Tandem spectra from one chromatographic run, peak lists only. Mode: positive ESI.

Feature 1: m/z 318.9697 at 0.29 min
80.9484[77] 82.9454[23] 133.0609[1] 135.0027[9] 138.9063[14] 140.9034[8] 174.0138[2] 191.0401[8] 203.0524[100] 204.0557[7]
275.0603[1]

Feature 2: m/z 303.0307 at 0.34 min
80.9484[21] 82.9454[14] 135.0028[100] 152.8584[7] 160.1963[7] 176.0656[70] 178.8342[7] 279.0840[6]

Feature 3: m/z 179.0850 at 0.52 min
54.0597[3] 58.9073[4] 69.0454[4] 70.9425[11] 85.0289[15] 91.0692[4] 111.9685[100] 127.0390[5] 129.9789[30] 132.9693[7]
139.9630[30] 147.0440[5] 155.9748[7] 157.9736[23]

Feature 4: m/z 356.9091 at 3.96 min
80.9484[8] 81.0304[4] 82.9455[6] 90.9771[100] 96.9222[6] 135.8372[4] 168.1800[4] 220.9343[70] 224.8660[5] 251.7213[5]
288.9216[16] 336.0576[5]

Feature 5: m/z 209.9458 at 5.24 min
57.0707[5] 60.9287[2] 64.0165[5] 76.9550[2] 80.9483[24] 81.0706[3] 82.9452[4] 84.9602[6] 90.9772[3] 95.0859[5]
98.9845[100] 116.9945[2] 125.9866[2] 126.0687[2] 146.0298[11] 147.0252[4] 151.0388[6] 192.1021[3]

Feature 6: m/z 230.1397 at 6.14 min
50.0153[3] 80.9483[6] 82.9454[5] 85.0289[4] 107.0855[4] 148.0866[12] 165.9623[6] 166.8372[4] 184.0701[4] 185.7850[4]
189.1128[9] 194.8405[5] 230.1397[100]

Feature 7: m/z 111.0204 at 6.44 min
69.0453[10] 70.0657[12] 76.8873[5] 83.0609[6] 87.0045[100] 88.0046[65] 89.0024[41] 93.1303[5] 96.0097[24] 97.0099[52]
98.0076[35]

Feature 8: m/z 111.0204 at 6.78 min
57.9733[4] 62.0083[4] 68.0502[7] 69.0454[13] 69.0706[5] 70.0657[32] 77.9993[10] 83.0610[6] 84.0561[6] 87.0045[87]
88.0047[100] 89.0024[42] 95.0609[6] 96.0098[9] 97.0099[82] 98.0075[41] 106.0151[5]

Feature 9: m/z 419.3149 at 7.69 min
57.0706[38] 58.0740[2] 71.0861[77] 72.0895[5] 85.1016[45] 86.1050[3] 127.1481[1] 149.0232[100] 150.0265[9] 167.0338[2]

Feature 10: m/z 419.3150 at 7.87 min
57.0706[27] 58.0740[1] 71.0861[58] 72.0895[4] 85.1017[32] 86.1050[3] 100.1360[1] 149.0232[100] 150.0265[9] 163.1629[1]
167.0336[3] 190.1090[1] 321.1594[3] 323.7006[1] 347.2148[1]

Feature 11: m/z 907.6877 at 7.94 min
93.0370[8] 153.0034[8] 171.0137[25] 197.0112[9] 213.0065[21] 214.9854[36] 229.0011[100] 230.0013[15] 240.9833[8] 247.0117[10]
254.9625[15] 267.0898[9] 268.9778[11] 307.2112[9] 433.2980[21] 601.4854[8] 775.5526[9] 801.4604[7]

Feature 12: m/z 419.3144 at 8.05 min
57.0706[26] 71.0862[63] 85.1017[36] 86.1051[3] 105.9175[2] 134.9412[2] 149.0232[100] 150.0266[9] 162.8143[2] 168.0612[2]
226.7627[2] 251.0812[4] 321.1592[6]

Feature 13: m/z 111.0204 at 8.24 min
68.0501[4] 69.0453[4] 70.0294[2] 70.0657[13] 71.0610[5] 78.9995[2] 83.0609[2] 85.0765[4] 87.0045[3] 88.0047[100]
89.0024[44] 94.0656[1] 95.0607[4] 97.0099[58] 98.0076[27] 98.9616[2] 106.0151[3] 107.0126[1]

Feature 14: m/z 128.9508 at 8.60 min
72.9376[1] 77.9993[9] 84.0448[1] 84.0812[2] 86.0068[8] 87.0045[100] 88.9530[1] 96.0097[12] 97.0079[2] 111.9685[5]
113.9638[65]

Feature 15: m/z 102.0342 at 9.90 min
56.9655[100] 57.0706[31] 58.0659[15] 59.0611[34] 60.0451[80] 60.0564[26] 61.0404[29] 70.0132[9] 72.0814[7] 74.0606[16]
74.0970[20] 75.0560[5] 79.0184[62] 84.0449[11] 84.9602[78] 85.0288[42] 88.0235[44] 97.0080[44]

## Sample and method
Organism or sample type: Homo sapiens
Instrument: Q Exactive
Material: blood plasma
Data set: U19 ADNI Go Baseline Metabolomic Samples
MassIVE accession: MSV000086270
